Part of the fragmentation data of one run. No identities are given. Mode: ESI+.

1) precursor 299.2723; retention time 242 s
    299.2689:100
    297.1563:10
    282.2668:10
    281.2605:31
    267.2508:6
    262.1394:6
    257.2487:8
    222.1391:8
    209.1243:7
    207.0988:12
    200.1264:7
    181.1724:6
    151.0847:6
    147.9949:6
    141.9336:7
    140.1419:9
    130.0708:8
    121.0634:6
    114.1283:10
    113.0650:8
    106.0679:8
    105.0699:6

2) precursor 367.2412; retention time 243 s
    367.2370:100
    365.7274:3
    365.2229:8
    365.1869:6
    364.2540:4
    361.2083:4
    350.2310:8
    349.2243:25
    297.1607:3
    292.1152:4
    274.8556:4
    219.1490:4
    207.1698:4
    167.9971:4
    158.0968:4
    148.1115:18
    142.0850:3
    134.0971:5
    121.0656:4
    105.0694:20
    99.0468:3
    75.9268:4

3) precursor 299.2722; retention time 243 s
    299.2696:100
    297.2191:7
    297.1554:9
    291.0964:8
    282.2508:12
    281.2581:38
    279.2199:7
    262.1420:14
    210.0394:8
    200.0809:9
    195.1449:12
    183.0223:8
    174.0884:8
    169.0738:8
    154.0476:7
    144.0830:7
    140.1437:6
    121.0644:7
    119.0809:8
    105.0688:7
    84.0421:8
    61.0688:8

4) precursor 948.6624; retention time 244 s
    932.6220:14
    931.6129:22
    520.2352:6
    510.2807:8
    505.2656:15
    504.2625:19
    490.2983:6
    489.3540:9
    489.3001:28
    488.2973:100
    486.2364:7
    484.3355:7
    483.3599:10
    466.3123:24
    462.2455:5
    449.3017:11
    448.3075:13
    431.3046:22
    430.2962:23
    412.2832:32
    338.2553:5
    337.2628:6

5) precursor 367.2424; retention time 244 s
    367.2372:100
    365.2225:6
    365.1522:3
    351.2361:3
    350.2299:20
    349.2282:49
    281.0994:3
    244.0912:3
    242.1823:3
    236.1412:3
    221.1025:3
    216.1389:5
    195.0772:4
    188.1019:5
    174.1282:7
    149.1127:6
    148.1113:29
    135.1010:3
    134.0963:11
    130.0660:3
    121.0641:3
    105.0694:20

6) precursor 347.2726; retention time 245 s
    347.2695:100
    345.2500:18
    332.7776:7
    331.1939:8
    329.2526:19
    327.1951:7
    321.1838:7
    316.2463:9
    315.2468:11
    303.1422:8
    264.1960:9
    245.1293:9
    242.1761:7
    234.0866:7
    201.1022:7
    154.0669:7
    148.1115:16
    147.0530:7
    133.1254:7
    114.1278:11
    109.0992:7
    105.0698:27

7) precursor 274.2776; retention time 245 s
    274.2746:100
    272.2258:21
    271.1441:23
    263.1362:16
    262.1413:38
    258.1121:21
    253.1402:56
    227.1853:16
    213.1692:15
    207.1408:16
    197.1326:23
    194.9855:15
    191.0785:16
    185.1405:17
    183.0950:17
    157.1091:17
    148.1109:28
    145.0993:21
    143.0849:27
    131.9913:25
    105.0721:36
    103.0531:16

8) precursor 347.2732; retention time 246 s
    347.2712:100
    345.2524:15
    345.2124:12
    337.6976:5
    331.2670:6
    330.2583:5
    329.2570:39
    315.2438:24
    254.1182:5
    245.1270:5
    243.1416:7
    224.1742:5
    216.1326:7
    206.0926:5
    168.0790:5
    162.1277:13
    148.1108:20
    134.0944:10
    130.0685:6
    123.0934:7
    121.0643:7
    105.0702:41

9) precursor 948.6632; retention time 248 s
    933.6321:6
    932.6315:10
    931.6250:15
    718.4474:4
    505.2468:5
    504.2598:7
    489.3000:18
    488.2974:100
    483.3438:8
    482.3312:4
    481.2513:4
    470.2895:5
    467.3145:10
    466.3137:17
    448.3042:14
    432.3020:4
    431.2952:6
    430.2940:24
    414.2857:4
    413.2904:12
    412.2834:29
    337.2532:9

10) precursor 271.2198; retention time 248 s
    271.2170:100
    269.2018:7
    264.7234:5
    262.1429:30
    257.2107:5
    255.1018:5
    253.1375:13
    244.1313:8
    227.1579:5
    222.8479:6
    211.0931:6
    206.1181:5
    203.1499:5
    201.1385:7
    188.0966:5
    172.8419:5
    161.1398:6
    154.0547:5
    151.0737:6
    148.0809:5
    122.0949:5
    105.0696:13

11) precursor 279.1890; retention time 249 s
    279.1863:100
    277.2265:2
    269.1520:2
    267.1101:2
    261.1469:2
    252.1276:3
    239.0561:2
    234.1881:3
    234.1092:3
    221.1155:2
    209.0521:2
    194.0675:2
    183.1109:2
    181.0502:2
    177.9116:2
    158.0985:3
    145.1006:2
    123.0416:2
    105.0690:13
    103.0546:3
    97.0775:3
    91.0549:4

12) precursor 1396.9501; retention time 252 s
    1396.9293:6
    934.6352:5
    933.6311:16
    932.6290:43
    931.6266:70
    468.3233:6
    467.3207:37
    466.3174:100
    449.3093:13
    448.3072:45
    431.2996:15
    430.2963:57
    413.2906:10
    412.2846:26
    337.2525:4

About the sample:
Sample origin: Cyanobacteria
Mass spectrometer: maXis
Preparation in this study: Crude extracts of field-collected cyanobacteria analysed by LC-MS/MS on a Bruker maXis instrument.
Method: maXis LC-MS/MS
Material: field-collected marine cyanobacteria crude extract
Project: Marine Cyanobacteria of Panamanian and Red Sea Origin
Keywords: cyanobacteria
Repository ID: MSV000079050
